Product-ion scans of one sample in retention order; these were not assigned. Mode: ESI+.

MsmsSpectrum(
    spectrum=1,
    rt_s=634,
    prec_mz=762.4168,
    m_z=[99.0581,115.0524,117.0675,157.0920,175.1014,176.1040,191.0955,233.1335,235.1153,302.1642,349.1979,365.0828,445.1549,447.2109,448.7363,463.2094,483.2239,667.3209,759.3895,759.7379,760.0705,760.3892],
    height=[31.86,35.82,63.43,29.52,100.00,29.91,23.72,55.76,16.36,16.06,18.40,16.26,56.54,22.66,15.97,27.49,18.59,19.46,38.92,29.71,41.82,17.61]
)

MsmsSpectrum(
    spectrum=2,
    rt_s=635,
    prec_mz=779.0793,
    m_z=[99.0611,101.0757,117.0697,133.0618,157.0928,159.1085,172.0733,175.1026,215.1294,233.1336,239.1118,273.1437,289.1131,337.0524,407.1540,429.2022,535.2668,554.8085,623.2960,683.3071,775.4433,777.0895],
    height=[18.90,16.21,77.25,32.50,61.52,17.71,15.87,58.94,28.64,100.00,19.57,17.80,16.37,24.35,16.88,18.14,16.80,16.71,17.30,15.95,17.38,27.12]
)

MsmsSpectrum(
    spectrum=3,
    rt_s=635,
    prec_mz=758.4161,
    m_z=[99.0601,115.0542,117.0663,133.0605,157.0919,175.1015,176.1034,177.0787,186.0947,215.1251,233.1329,244.1247,255.1135,327.1491,339.2318,445.1599,447.2234,496.2461,506.2550,525.7570,564.2921,665.3450],
    height=[27.32,41.31,67.19,24.04,91.65,87.94,20.48,20.57,25.71,19.23,100.00,23.52,27.66,21.25,21.34,56.64,19.81,20.24,27.73,22.68,19.40,37.18]
)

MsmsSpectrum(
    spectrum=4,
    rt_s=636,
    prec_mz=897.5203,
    m_z=[99.0596,117.0671,157.0932,159.1101,175.1029,186.0985,215.1227,233.1359,234.1398,244.1257,273.1440,291.1705,302.1572,349.2061,367.2140,387.1743,389.1954,447.2227,563.2867,621.3179,763.4446,897.5244],
    height=[28.64,77.73,60.11,25.56,100.00,21.57,27.54,59.42,17.65,39.16,31.18,57.62,24.38,19.23,28.37,17.37,18.47,24.24,20.68,35.64,21.78,52.00]
)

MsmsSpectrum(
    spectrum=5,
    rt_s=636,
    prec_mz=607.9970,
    m_z=[99.0590,117.0680,133.0618,175.1004,186.0898,226.9096,233.1336,244.1202,292.1730,313.1420,337.0519,380.1886,389.1926,390.1941,409.7001,438.2138,447.2234,448.2462,487.2456,505.2545,563.2875,564.2861],
    height=[39.67,59.57,21.62,87.35,40.43,21.74,24.57,37.72,25.32,21.62,56.25,22.11,57.76,37.60,30.22,46.80,67.09,24.57,29.25,43.12,100.00,56.01]
)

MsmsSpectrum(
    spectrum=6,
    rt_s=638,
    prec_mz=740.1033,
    m_z=[115.0510,117.0685,133.0603,157.0944,175.1015,186.0906,195.1119,206.1035,233.1353,244.1286,291.1708,309.1712,360.1850,367.2075,389.1872,438.2192,447.2187,505.2507,563.2876,621.3231,679.3526,737.3916],
    height=[19.51,100.00,23.72,58.79,91.60,35.13,20.51,30.25,70.36,55.76,34.33,20.97,23.51,23.05,39.62,22.51,40.14,29.52,35.55,22.05,41.21,43.63]
)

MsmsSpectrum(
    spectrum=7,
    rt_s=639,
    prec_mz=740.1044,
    m_z=[115.0517,117.0687,137.0800,157.0925,175.1021,215.1073,233.1336,234.1418,244.1278,273.1456,291.1707,367.2115,389.1877,407.2362,447.2168,496.2529,505.2536,563.2965,564.2862,621.3200,680.3497,737.3890],
    height=[24.33,81.54,23.63,42.87,100.00,21.94,98.19,24.04,27.12,39.50,36.99,27.59,51.86,19.78,43.36,24.79,28.05,36.23,20.07,26.37,22.63,34.25]
)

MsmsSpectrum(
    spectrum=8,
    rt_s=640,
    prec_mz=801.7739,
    m_z=[87.0253,99.0603,101.0764,117.0671,157.0945,175.1026,215.1076,233.1320,234.1385,244.1232,251.1431,291.1754,349.1979,369.1948,409.2066,447.2186,467.2303,505.2495,563.2806,621.3177,737.3810,795.4098],
    height=[22.22,38.48,19.60,50.05,44.17,100.00,37.50,67.82,39.21,31.45,21.59,34.69,22.77,20.51,25.93,25.83,25.20,23.12,23.67,30.54,25.93,30.62]
)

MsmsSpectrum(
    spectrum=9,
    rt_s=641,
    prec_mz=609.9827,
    m_z=[117.0686,175.1019,226.9108,233.1359,331.1509,337.0530,351.1673,380.1866,389.1893,409.2028,438.2151,445.2045,447.2211,448.2229,495.2490,496.7491,503.2426,505.2535,506.2511,563.2835,564.2845,609.9804],
    height=[58.95,51.10,31.78,39.54,36.62,48.13,19.74,21.39,58.36,18.00,35.87,18.90,82.28,37.19,19.38,21.61,19.18,35.05,26.53,43.77,31.30,100.00]
)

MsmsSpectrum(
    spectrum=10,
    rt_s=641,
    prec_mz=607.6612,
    m_z=[117.0668,157.0918,175.1025,186.0888,226.9109,233.1347,234.1402,291.1661,313.1472,337.0502,389.1871,390.1866,409.1978,429.2101,438.2147,447.2227,448.2213,503.2383,505.2510,506.2596,563.2849,564.2936],
    height=[53.42,49.98,75.63,34.03,21.52,67.63,26.44,20.68,25.66,44.82,70.26,21.97,30.42,22.64,27.05,100.00,38.92,28.17,88.09,41.31,56.40,21.02]
)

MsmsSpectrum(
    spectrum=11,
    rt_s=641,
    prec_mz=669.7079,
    m_z=[115.0535,117.0678,118.0705,133.0592,157.0959,175.1012,176.1061,186.0926,191.0927,215.1076,226.9128,233.1341,291.1671,347.1470,405.1800,447.2205,463.2140,505.2563,521.2438,563.2829,579.2717,621.3180],
    height=[15.60,55.47,15.00,16.03,16.53,100.00,12.24,13.07,13.26,13.76,12.08,58.20,26.22,21.36,16.47,25.49,16.41,20.08,14.38,14.04,14.66,22.35]
)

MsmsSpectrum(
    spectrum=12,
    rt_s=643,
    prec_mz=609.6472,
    m_z=[99.0610,117.0679,157.0751,175.1037,186.0917,226.9114,233.1342,291.1734,313.1475,331.1556,337.0468,380.1827,389.1900,409.2011,438.2185,447.2215,448.2206,467.2385,505.2495,506.2560,563.2844,609.6485],
    height=[16.01,38.07,13.59,23.84,18.88,12.53,18.41,12.00,14.25,16.98,19.41,23.27,35.89,15.54,26.84,37.27,13.97,20.45,38.16,15.34,34.31,100.00]
)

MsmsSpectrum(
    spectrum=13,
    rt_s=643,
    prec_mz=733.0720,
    m_z=[115.0539,117.0665,133.0629,147.0721,157.0954,175.1034,215.1039,215.1268,223.1059,226.9090,233.1339,291.1653,339.1754,391.1615,430.8420,433.2045,448.2194,507.2289,565.2791,623.3073,637.3378,695.3461],
    height=[21.79,100.00,22.20,33.54,60.55,67.58,24.76,18.09,23.93,22.53,68.16,28.71,22.69,21.22,25.32,22.36,18.01,21.22,27.05,17.85,17.68,22.86]
)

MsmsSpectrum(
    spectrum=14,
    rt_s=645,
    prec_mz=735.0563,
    m_z=[87.0243,101.0745,108.0688,115.0513,117.0681,157.0919,159.1106,175.1021,176.1025,177.0844,186.0889,215.1250,226.9098,233.1361,234.1349,235.1118,273.1425,291.1651,349.2000,421.1675,651.3242,679.3497],
    height=[22.73,35.86,19.10,30.69,47.19,34.23,31.54,100.00,21.95,22.30,31.03,50.05,24.38,93.41,21.01,27.56,20.74,31.81,24.80,21.61,20.91,19.97]
)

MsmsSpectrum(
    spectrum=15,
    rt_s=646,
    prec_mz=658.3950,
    m_z=[117.0778,157.1078,175.1152,186.1058,197.0965,201.1093,226.9324,233.1536,244.1438,291.1877,361.1897,389.2216,419.2287,424.2352,447.2581,477.2606,505.2936,535.2963,563.3304,621.3676,651.3785,658.3959],
    height=[22.66,19.96,34.13,19.07,13.49,12.37,15.21,26.73,11.82,17.03,18.79,12.42,12.74,18.24,33.35,15.67,27.44,15.49,20.19,18.75,20.23,100.00]
)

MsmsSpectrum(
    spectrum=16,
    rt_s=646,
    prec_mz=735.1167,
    m_z=[99.0668,101.0866,108.0724,115.0624,117.0786,118.0817,157.1047,175.1158,177.0951,197.0932,215.1458,226.9306,233.1534,289.1715,291.1915,362.8963,419.2367,425.2876,491.2743,593.3464,623.3503,709.4143],
    height=[17.94,18.27,16.74,33.15,89.79,26.93,52.39,100.00,23.05,20.63,16.30,29.47,85.06,18.59,41.06,16.55,24.32,18.97,18.52,20.12,21.07,20.87]
)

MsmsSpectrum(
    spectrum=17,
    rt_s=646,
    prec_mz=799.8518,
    m_z=[117.0773,133.0751,157.1061,159.1204,175.1158,177.0964,215.1221,233.1541,273.1754,291.1909,331.2165,337.0758,349.2325,389.2208,407.2762,429.2355,505.2858,523.3380,563.3307,621.3576,679.4094,737.4434],
    height=[100.00,22.03,38.99,27.54,58.25,21.86,23.93,80.96,21.86,34.59,19.70,19.45,22.63,30.20,19.19,20.83,39.33,19.53,20.83,31.49,32.28,37.18]
)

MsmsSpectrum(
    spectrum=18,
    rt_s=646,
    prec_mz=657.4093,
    m_z=[115.0634,117.0779,157.1066,175.1161,186.1077,206.1248,233.1532,273.1647,291.1898,337.0713,339.0867,361.1940,367.2009,419.2253,447.2553,477.2619,478.2691,505.2940,563.3252,593.3397,621.3669,651.3770],
    height=[23.61,100.00,52.00,63.72,18.80,23.55,75.78,21.01,20.51,20.95,22.06,29.64,19.68,49.58,41.63,26.93,18.74,24.93,35.60,27.81,31.67,30.18]
)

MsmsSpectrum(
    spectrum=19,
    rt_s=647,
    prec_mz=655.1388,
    m_z=[115.0703,117.0869,157.1183,175.1310,186.1190,215.1566,233.1705,291.2137,337.1023,338.1059,339.1088,389.2530,419.2590,438.2881,447.2903,477.3039,505.3331,535.3447,563.3742,593.3798,621.4195,651.4294],
    height=[4.34,12.95,4.19,14.44,3.15,4.15,11.11,6.09,100.00,86.13,14.27,7.48,4.54,3.41,9.97,4.16,5.09,4.02,3.24,4.38,4.45,5.96]
)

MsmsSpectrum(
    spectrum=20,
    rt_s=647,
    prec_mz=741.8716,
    m_z=[115.0725,117.0865,157.1186,175.1288,186.1222,215.1431,215.1566,233.1737,291.2136,302.2074,349.2604,389.2572,409.2643,438.2861,438.7891,447.2903,505.3273,563.3740,621.4182,679.4580,737.5150,738.5067],
    height=[34.74,47.73,62.84,100.00,17.68,19.40,20.01,69.43,27.37,19.21,20.90,24.34,33.50,24.49,18.82,43.63,25.27,20.04,20.26,23.45,21.26,16.14]
)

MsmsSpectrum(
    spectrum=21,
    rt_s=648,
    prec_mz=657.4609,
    m_z=[115.0699,117.0872,157.1194,175.1293,186.1211,197.1117,233.1723,291.2086,361.2206,389.2457,419.2551,447.2896,453.2938,467.3087,477.3018,505.3354,511.3323,563.3782,564.3801,593.3833,621.4241,651.4313],
    height=[29.57,56.40,52.44,100.00,44.38,25.10,95.75,25.02,26.34,41.28,56.74,58.40,20.48,22.47,54.79,49.93,25.10,28.59,24.28,36.79,35.30,63.53]
)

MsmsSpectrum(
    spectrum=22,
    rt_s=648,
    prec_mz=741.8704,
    m_z=[108.0813,115.0701,117.0867,157.1195,175.1289,186.1203,215.1428,233.1706,235.1616,244.1642,273.1860,291.2145,389.2545,447.2917,467.3100,505.3373,563.3730,621.4166,679.4556,680.4568,737.5026,738.5023],
    height=[12.72,34.69,62.35,25.78,100.00,28.93,17.69,65.38,14.58,21.66,19.93,23.17,22.14,28.20,20.63,21.20,30.54,26.32,24.51,17.09,16.09,13.54]
)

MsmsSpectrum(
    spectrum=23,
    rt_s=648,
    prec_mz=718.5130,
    m_z=[99.0759,108.0814,115.0708,117.0872,133.0809,157.1177,158.1239,175.1287,205.1404,206.1363,215.1643,233.1694,291.2151,333.1912,337.1023,349.2560,419.2622,446.2773,463.2854,637.4040,679.4526,695.4600],
    height=[36.25,19.80,31.54,93.02,41.24,76.42,43.41,100.00,20.62,50.98,30.30,55.81,50.00,21.61,23.06,21.15,22.42,22.88,26.12,23.24,26.22,27.12]
)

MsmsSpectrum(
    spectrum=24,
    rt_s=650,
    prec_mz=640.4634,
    m_z=[108.0786,115.0749,117.0861,175.1310,177.1084,186.1181,233.1717,273.1855,337.0981,373.7376,433.2686,447.2925,491.3210,505.3416,506.3465,549.3601,563.3644,607.3983,621.4216,638.5159,638.6585,638.9214],
    height=[20.70,21.59,100.00,62.01,23.10,22.47,69.92,17.26,28.86,18.76,32.20,37.08,24.78,20.97,16.46,38.40,28.15,41.77,23.36,24.87,19.20,31.25]
)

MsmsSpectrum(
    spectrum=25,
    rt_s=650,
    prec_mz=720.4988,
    m_z=[115.0711,117.0861,133.0803,157.1189,175.1293,215.1617,233.1702,235.1544,291.2138,337.1083,361.2191,371.2378,419.2632,433.2769,447.2838,477.2989,505.3357,521.3215,535.3383,607.4069,638.4132,709.4691],
    height=[43.92,100.00,33.20,51.37,71.09,31.86,86.62,29.86,44.31,30.35,22.20,23.25,31.01,22.11,24.50,29.27,27.17,28.42,29.00,23.54,23.16,33.79]
)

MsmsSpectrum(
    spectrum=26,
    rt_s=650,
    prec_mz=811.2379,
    m_z=[87.0380,115.0736,117.0861,157.1186,159.1333,175.1290,195.1440,215.1628,233.1723,250.1960,291.2141,377.2091,504.3456,519.3281,569.3754,679.4634,725.4886,768.5093,808.5341,808.8853,809.2271,809.5266],
    height=[22.51,19.18,47.22,61.57,15.53,100.00,14.21,14.67,61.04,14.21,25.32,15.53,17.00,14.14,14.37,19.02,16.46,19.18,20.65,24.69,23.99,13.51]
)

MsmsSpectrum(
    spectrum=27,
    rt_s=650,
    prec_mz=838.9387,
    m_z=[99.0787,115.0696,117.0864,157.1193,159.1349,175.1281,191.1254,205.1385,215.1597,226.9492,233.1723,291.2112,311.2128,349.2545,371.2248,430.9075,447.2874,455.3206,467.3059,612.4034,725.4689,838.9304],
    height=[16.44,19.47,53.32,66.89,30.40,100.00,15.81,15.16,24.74,17.96,51.07,25.61,26.42,18.99,15.88,18.68,17.24,15.81,15.16,15.48,18.52,15.48]
)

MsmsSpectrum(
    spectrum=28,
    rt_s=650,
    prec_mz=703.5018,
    m_z=[89.0525,115.0708,117.0873,133.0831,151.0910,157.1166,163.0708,175.1284,226.9458,233.1722,244.1603,251.1807,291.2130,333.1882,365.1339,366.1443,419.2652,500.3767,536.3514,547.3355,621.3956,651.4280],
    height=[3.86,6.25,12.95,3.59,4.69,8.18,3.02,14.23,7.60,15.70,3.22,3.31,7.19,3.35,100.00,8.75,3.46,3.13,3.06,4.62,3.31,3.66]
)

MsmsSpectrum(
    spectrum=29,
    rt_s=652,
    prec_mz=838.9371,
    m_z=[99.0784,115.0725,117.0873,133.0846,157.1164,175.1300,176.1325,177.1098,195.1459,206.1351,226.9494,233.1733,234.1755,235.1553,244.1641,291.2157,345.7076,362.9173,430.9113,438.2905,438.7935,737.4897],
    height=[28.59,27.39,100.00,21.96,39.11,85.40,18.97,21.78,17.97,23.23,18.51,65.72,20.96,19.15,17.52,24.68,20.42,21.06,22.96,19.06,17.79,25.22]
)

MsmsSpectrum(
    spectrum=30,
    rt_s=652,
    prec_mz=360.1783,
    m_z=[105.0000,105.0294,105.0618,106.0313,163.0719,164.0704,321.1393],
    height=[3.01,100.00,4.75,10.59,52.10,4.21,3.07]
)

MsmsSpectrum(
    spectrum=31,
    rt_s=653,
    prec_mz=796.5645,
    m_z=[87.0412,99.0751,115.0706,117.0870,133.0846,157.1192,175.1285,186.1212,206.1390,215.1516,233.1726,244.1644,291.2137,309.2250,349.2551,351.2351,365.1342,389.2533,447.2910,483.3470,505.3205,563.3825],
    height=[21.19,20.10,62.60,78.76,32.69,90.48,100.00,34.28,14.67,21.40,99.80,16.05,32.40,18.23,35.06,20.03,27.76,15.91,27.27,15.19,15.69,17.93]
)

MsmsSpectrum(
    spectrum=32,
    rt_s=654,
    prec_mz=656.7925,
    m_z=[115.0725,117.0869,157.1183,175.1304,186.1209,233.1687,291.2128,331.2090,337.1034,338.1078,339.1143,389.2462,390.2563,419.2614,447.2907,477.3018,505.3369,535.3391,563.3788,593.3882,621.4067,651.4319],
    height=[47.07,100.00,49.49,61.67,40.67,73.34,35.52,36.30,78.47,89.75,51.76,48.95,29.93,33.57,75.93,38.13,65.04,38.26,42.50,43.55,34.89,33.76]
)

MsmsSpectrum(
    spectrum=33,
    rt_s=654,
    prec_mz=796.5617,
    m_z=[97.0607,99.0750,115.0721,117.0874,157.1184,159.1342,175.1286,176.1349,233.1716,235.1525,273.1842,291.2140,349.2556,389.2437,399.2701,407.3059,454.7802,541.3890,583.3861,674.4995,679.4574,794.5453],
    height=[17.44,27.49,51.95,81.93,73.14,19.13,60.99,21.03,100.00,17.37,19.34,33.62,23.49,22.64,16.94,14.27,14.14,17.02,14.49,19.06,15.47,24.05]
)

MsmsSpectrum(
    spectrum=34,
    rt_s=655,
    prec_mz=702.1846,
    m_z=[99.0759,115.0710,117.0875,133.0796,157.1178,175.1301,177.1104,226.9458,233.1725,244.1600,291.2122,337.1021,365.1343,433.2853,438.2835,535.3442,563.3763,565.3552,621.4189,651.4343,679.4598,681.4426],
    height=[20.91,26.17,57.28,24.48,32.93,100.00,18.99,13.60,59.91,12.88,17.98,12.71,18.27,14.06,12.28,12.41,17.59,12.88,13.34,12.88,17.00,13.65]
)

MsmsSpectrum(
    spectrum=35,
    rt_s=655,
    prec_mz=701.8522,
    m_z=[99.0778,115.0711,117.0877,157.1195,159.1345,163.0730,166.1247,175.1291,176.1344,215.1389,215.1587,231.1541,233.1717,273.1910,291.2139,333.1908,365.1346,447.2877,449.2707,565.3513,621.4183,681.4341],
    height=[35.08,43.07,86.87,91.80,18.18,24.89,22.05,100.00,19.02,27.27,20.12,19.86,93.21,19.86,57.57,19.86,19.08,24.50,20.96,23.93,19.21,20.37]
)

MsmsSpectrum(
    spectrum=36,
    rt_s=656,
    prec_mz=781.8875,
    m_z=[89.0557,115.0715,117.0878,133.0826,157.1187,175.1267,177.1146,195.1476,215.1606,233.1716,265.1943,301.8580,311.2128,337.1003,407.3033,521.3244,563.3549,567.8995,662.4835,737.5115,769.5154,781.8946],
    height=[17.07,35.45,66.94,26.68,32.15,42.50,22.95,18.31,15.08,100.00,12.67,18.97,13.83,14.00,23.61,13.26,15.75,14.75,12.26,13.67,12.10,20.13]
)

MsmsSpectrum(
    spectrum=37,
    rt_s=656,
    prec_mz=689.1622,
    m_z=[115.0710,117.0851,157.1167,158.1239,175.1288,215.1571,219.1522,226.9479,233.1750,273.1826,291.2194,389.2468,433.2706,446.2776,447.2903,489.3220,491.3139,522.3408,549.3582,621.4209,665.4515,679.4665],
    height=[14.47,56.93,25.61,19.18,100.00,15.70,18.02,22.56,78.76,16.70,16.03,20.00,15.62,14.79,17.44,17.03,17.19,20.32,23.89,16.61,16.86,21.57]
)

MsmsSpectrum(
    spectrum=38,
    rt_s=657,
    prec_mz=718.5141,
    m_z=[99.0766,115.0708,117.0861,133.0812,157.1181,175.1298,186.1213,215.1414,233.1724,291.2151,331.2306,337.1033,377.2149,389.2475,432.2707,447.2922,505.3358,551.3427,609.3790,621.4177,667.4221,680.4664],
    height=[28.08,38.57,84.33,34.25,64.60,100.00,36.69,30.62,88.87,54.88,20.29,21.17,22.95,24.12,20.32,43.43,23.63,25.54,19.31,30.86,29.37,22.86]
)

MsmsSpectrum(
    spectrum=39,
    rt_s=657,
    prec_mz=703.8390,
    m_z=[99.0766,115.0728,117.0867,133.0836,157.1198,159.1339,166.1249,175.1307,177.1086,197.1108,215.1614,226.9492,233.1721,244.1611,291.2183,365.1356,366.1389,389.2538,449.2710,505.3279,679.4570,681.4407],
    height=[5.21,7.35,17.29,7.10,14.58,5.45,4.79,25.20,7.17,4.59,6.63,7.14,30.59,5.94,9.77,100.00,7.12,6.07,4.72,8.53,6.88,4.98]
)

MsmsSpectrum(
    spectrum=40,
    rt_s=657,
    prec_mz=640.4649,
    m_z=[115.0723,117.0873,137.1028,157.1189,175.1304,177.1076,186.1207,215.1674,233.1725,273.1849,291.2143,337.0973,375.2313,389.2470,433.2811,447.2894,491.3192,505.3339,549.3591,563.3749,607.3983,621.4194],
    height=[27.56,81.40,26.78,26.56,100.00,21.69,42.48,19.21,78.17,21.69,19.54,20.23,27.22,33.89,34.64,50.29,32.25,56.49,30.79,31.76,22.09,41.06]
)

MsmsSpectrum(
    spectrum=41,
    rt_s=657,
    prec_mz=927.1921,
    m_z=[115.0725,117.0883,157.1190,158.1214,175.1296,233.1708,234.1781,244.1618,270.7108,273.1841,291.2159,300.2257,349.2521,367.2691,447.2942,465.3412,483.3426,563.3746,564.3841,674.5150,849.6429,927.1997],
    height=[19.65,62.79,60.40,22.39,100.00,75.44,21.02,42.68,39.31,34.77,32.30,20.02,29.30,26.93,21.75,25.20,20.02,22.92,25.76,21.66,21.92,68.51]
)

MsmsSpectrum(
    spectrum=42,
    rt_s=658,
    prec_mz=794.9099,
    m_z=[87.0403,99.0771,115.0706,117.0872,133.0805,157.1181,159.1350,175.1307,176.1346,215.1381,215.1619,226.9521,233.1736,251.1820,273.2028,291.2188,302.2029,349.2485,447.2935,521.3293,565.3530,607.3874],
    height=[10.45,19.59,32.30,61.91,13.53,33.33,13.29,100.00,23.60,11.51,10.25,11.27,49.83,18.97,12.56,37.55,10.93,16.85,14.29,12.51,10.88,11.36]
)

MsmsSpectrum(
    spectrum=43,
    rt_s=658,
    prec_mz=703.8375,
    m_z=[99.0753,115.0703,117.0873,157.1191,175.1297,176.1321,177.1090,186.1196,195.1193,215.1599,233.1721,291.2178,365.1344,366.1379,391.2318,447.2892,505.3357,563.3730,565.3559,621.4133,679.4598,681.4370],
    height=[5.13,12.28,31.10,16.69,20.62,9.58,5.89,7.39,6.40,6.37,30.91,7.09,100.00,9.06,5.23,7.34,6.03,9.42,6.43,6.43,6.67,5.24]
)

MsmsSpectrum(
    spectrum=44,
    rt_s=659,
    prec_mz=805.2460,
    m_z=[99.0751,115.0706,117.0876,157.1187,175.1308,215.1586,230.1476,233.1721,291.2130,306.1969,349.2550,380.2427,389.2490,438.2828,447.2978,679.4586,728.9893,737.5108,738.4990,802.8888,803.2212,803.5506],
    height=[19.76,44.36,62.21,64.75,100.00,19.54,19.12,81.15,24.02,17.98,26.51,25.88,19.62,30.42,22.96,16.92,16.92,21.18,17.77,44.78,39.23,42.85]
)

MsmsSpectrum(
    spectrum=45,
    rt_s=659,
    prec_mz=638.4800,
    m_z=[99.0783,115.0721,117.0862,157.1200,175.1311,233.1710,291.2157,313.2035,337.1106,344.2122,365.1374,375.2312,389.2488,433.2797,447.2967,448.2974,491.3222,505.3335,549.3574,563.3770,564.3752,607.4022],
    height=[23.95,47.73,100.00,45.97,82.52,98.54,31.20,22.99,27.54,30.59,40.11,24.74,50.68,38.82,49.22,25.78,39.77,32.52,47.02,25.71,26.05,41.36]
)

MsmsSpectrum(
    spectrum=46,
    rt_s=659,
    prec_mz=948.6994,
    m_z=[101.0932,115.0716,117.0858,157.1178,175.1314,215.1418,215.1618,233.1675,234.1763,244.1682,270.7069,291.2195,293.2053,299.7282,302.2075,447.2889,495.8712,563.3843,781.5475,795.5306,839.5662,948.6918],
    height=[21.01,29.17,20.42,40.01,49.83,28.12,17.74,38.96,27.88,29.98,22.63,33.72,19.25,25.32,25.66,23.11,24.27,18.66,23.34,18.09,23.45,100.00]
)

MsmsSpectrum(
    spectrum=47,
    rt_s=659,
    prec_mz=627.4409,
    m_z=[115.0725,117.0875,157.1183,175.1312,186.1216,233.1712,244.1629,291.2156,313.1975,331.2105,351.2232,389.2512,409.2614,447.2931,467.3124,496.3284,505.3316,506.3377,563.3782,621.4177,622.4281,625.4812],
    height=[23.68,54.74,25.46,60.55,53.37,63.53,20.02,35.23,23.38,25.37,29.79,70.46,24.30,100.00,32.23,20.25,76.61,22.64,45.19,42.24,19.85,39.55]
)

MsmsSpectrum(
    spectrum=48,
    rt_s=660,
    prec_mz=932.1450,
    m_z=[99.0763,117.0887,157.1182,175.1303,186.1208,206.1337,233.1735,235.1611,244.1612,273.1849,302.2095,389.2551,447.2898,563.3767,621.4220,737.5020,795.5453,853.5820,929.1653,929.6691,930.1712,932.1516],
    height=[19.29,31.79,29.74,35.06,42.11,18.58,26.64,15.78,28.37,25.63,27.54,20.59,33.18,15.95,22.34,22.47,23.13,25.59,100.00,97.41,36.30,99.41]
)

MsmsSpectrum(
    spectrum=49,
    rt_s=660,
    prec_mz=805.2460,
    m_z=[115.0705,117.0864,133.0806,157.1188,175.1304,186.1192,191.1267,233.1728,244.1622,291.2185,349.2566,418.2948,447.2915,505.3371,540.3555,591.3976,621.4197,679.4700,737.5023,802.8758,803.2183,803.5567],
    height=[34.06,88.62,23.50,66.11,54.98,20.69,17.07,100.00,21.35,25.56,21.77,16.82,41.06,23.50,16.41,17.22,17.40,17.22,35.69,42.80,63.33,54.25]
)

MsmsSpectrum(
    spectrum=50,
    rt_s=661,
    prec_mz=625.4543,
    m_z=[99.0750,115.0711,117.0862,157.1173,175.1295,186.1194,233.1725,244.1625,291.2148,313.1948,371.2365,380.2414,389.2496,438.2866,447.2915,448.2915,503.3196,505.3330,563.3776,564.3815,621.4168,622.4180],
    height=[25.44,20.28,60.16,37.08,77.73,47.56,66.31,24.49,26.68,23.41,26.46,21.75,65.97,27.76,100.00,19.93,19.63,74.07,70.61,22.30,59.96,24.02]
)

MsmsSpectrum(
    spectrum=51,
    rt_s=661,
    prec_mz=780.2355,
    m_z=[99.0753,115.0717,117.0871,133.0838,157.1196,159.1316,175.1298,191.1248,205.1411,215.1450,226.9481,233.1719,234.1733,283.1801,291.2148,349.2545,407.3020,449.2702,679.4615,681.4368,741.4624,778.5322],
    height=[24.95,63.62,92.87,28.15,96.88,24.88,94.24,17.75,15.16,16.25,19.24,100.00,21.41,18.84,24.54,15.64,17.33,16.65,17.33,18.69,15.56,14.07]
)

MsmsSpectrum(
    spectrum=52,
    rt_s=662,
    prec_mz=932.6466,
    m_z=[115.0697,157.1181,175.1315,186.1207,215.1399,233.1726,244.1631,273.1897,360.2501,447.2913,505.3345,563.3738,621.4194,679.4553,737.5083,795.5349,796.5500,929.1631,929.6726,930.1724,930.6741,932.6449],
    height=[13.80,21.83,30.51,22.78,27.82,35.00,34.82,18.56,15.34,19.20,23.24,23.06,35.67,25.92,21.79,19.07,14.84,55.04,100.00,76.77,35.90,81.08]
)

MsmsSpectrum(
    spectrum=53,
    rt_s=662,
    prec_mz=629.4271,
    m_z=[117.0864,175.1286,186.1187,233.1716,291.2121,313.1940,331.2092,380.7416,389.2490,409.2658,438.2867,438.7841,447.2900,467.3118,505.3319,563.3775,621.4198,622.4195,626.4831,627.4935,627.9001,629.4254],
    height=[54.28,35.55,37.92,27.14,26.88,26.88,36.89,21.53,75.90,33.75,47.66,29.47,92.18,23.23,41.52,50.11,63.56,34.55,31.67,67.96,22.14,100.00]
)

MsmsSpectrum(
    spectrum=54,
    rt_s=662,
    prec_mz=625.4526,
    m_z=[117.0857,157.1178,175.1297,186.1200,215.1642,233.1700,244.1642,291.2160,313.2009,331.2060,389.2477,409.2660,438.2902,447.2886,448.2909,467.3011,487.3234,503.3170,505.3289,563.3739,621.4144,622.4162],
    height=[68.80,46.88,84.42,52.54,26.61,75.34,34.89,28.22,22.25,30.44,79.79,24.16,21.52,100.00,23.55,20.57,26.42,29.91,93.07,68.12,80.71,29.39]
)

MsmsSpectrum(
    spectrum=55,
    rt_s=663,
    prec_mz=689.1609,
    m_z=[99.0755,117.0866,157.1178,175.1291,186.1219,215.1565,233.1705,244.1617,291.2115,349.2553,389.2512,405.2420,417.2645,447.2932,463.2820,505.3327,521.3344,563.3705,621.4158,637.4218,665.4340,679.4600],
    height=[19.85,84.13,47.66,70.85,17.25,20.80,100.00,25.54,34.28,17.07,27.03,17.66,17.85,32.81,24.80,25.81,24.54,23.49,27.39,32.23,18.75,37.01]
)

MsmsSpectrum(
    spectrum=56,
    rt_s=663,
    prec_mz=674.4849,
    m_z=[87.0377,117.0853,157.1179,175.1311,226.9475,233.1721,291.2117,337.1017,365.1327,379.2676,389.2427,419.2517,447.2928,453.2926,491.3116,505.3336,535.3333,540.3672,563.3789,621.4178,651.4176,672.5234],
    height=[11.54,51.46,20.26,51.76,21.41,30.71,20.63,93.95,100.00,12.38,13.32,12.54,24.12,15.25,11.80,13.84,17.70,12.22,16.46,13.37,18.91,15.04]
)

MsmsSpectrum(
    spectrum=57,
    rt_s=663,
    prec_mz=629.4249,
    m_z=[175.1283,186.1199,233.1691,273.1792,351.2195,371.2404,380.2451,389.2480,409.2644,429.2802,438.2865,438.7878,447.2886,467.3094,496.3240,505.3324,563.3780,564.3737,621.4199,622.4164,627.4917,629.4232],
    height=[22.06,23.29,28.41,19.50,18.06,18.09,27.07,58.58,25.49,21.98,24.25,19.53,67.36,38.82,17.43,48.43,37.56,28.01,41.17,23.43,61.12,100.00]
)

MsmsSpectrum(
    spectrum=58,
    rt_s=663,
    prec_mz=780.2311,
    m_z=[87.0406,97.0604,99.0750,115.0711,117.0853,157.1178,159.1348,175.1281,186.1191,215.1389,215.1640,226.9509,233.1707,249.1099,281.1864,291.2141,325.2246,349.2540,381.2428,429.2785,444.2815,778.5425],
    height=[27.93,20.02,48.14,43.31,97.36,74.71,36.77,83.06,34.40,23.02,17.47,19.57,100.00,17.57,27.12,49.15,22.66,17.29,21.39,19.84,17.38,17.29]
)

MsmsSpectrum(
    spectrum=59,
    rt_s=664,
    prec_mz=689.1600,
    m_z=[99.0764,115.0716,117.0874,157.1185,175.1296,186.1202,233.1725,273.1862,291.2121,349.2522,389.2523,405.2418,419.2588,446.2812,447.2966,463.2897,505.3287,521.3303,563.3712,621.4186,637.4125,679.4527],
    height=[30.32,53.08,64.55,49.24,81.15,32.86,100.00,20.84,32.40,20.42,32.69,34.45,18.14,17.35,37.82,29.61,31.96,23.63,35.33,30.49,20.80,30.15]
)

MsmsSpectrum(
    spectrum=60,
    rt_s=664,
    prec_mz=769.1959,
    m_z=[99.0751,101.0933,115.0712,117.0870,133.0814,157.1156,159.1338,175.1284,233.1706,234.1770,291.2124,297.1960,362.9220,419.2598,430.9059,519.3246,533.3229,549.3456,593.3755,695.4481,725.4603,744.8574],
    height=[24.10,26.15,37.52,85.30,49.66,34.96,20.18,76.81,100.00,23.22,32.03,18.91,25.66,25.17,23.90,21.06,24.10,20.67,18.91,19.59,24.68,27.91]
)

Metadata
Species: Mus musculus
MS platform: maXis
Run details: material: feces; strain: C57BL/6NHsd
Dataset: Letrozole Treated Mice Fecal Metabolome
Accession: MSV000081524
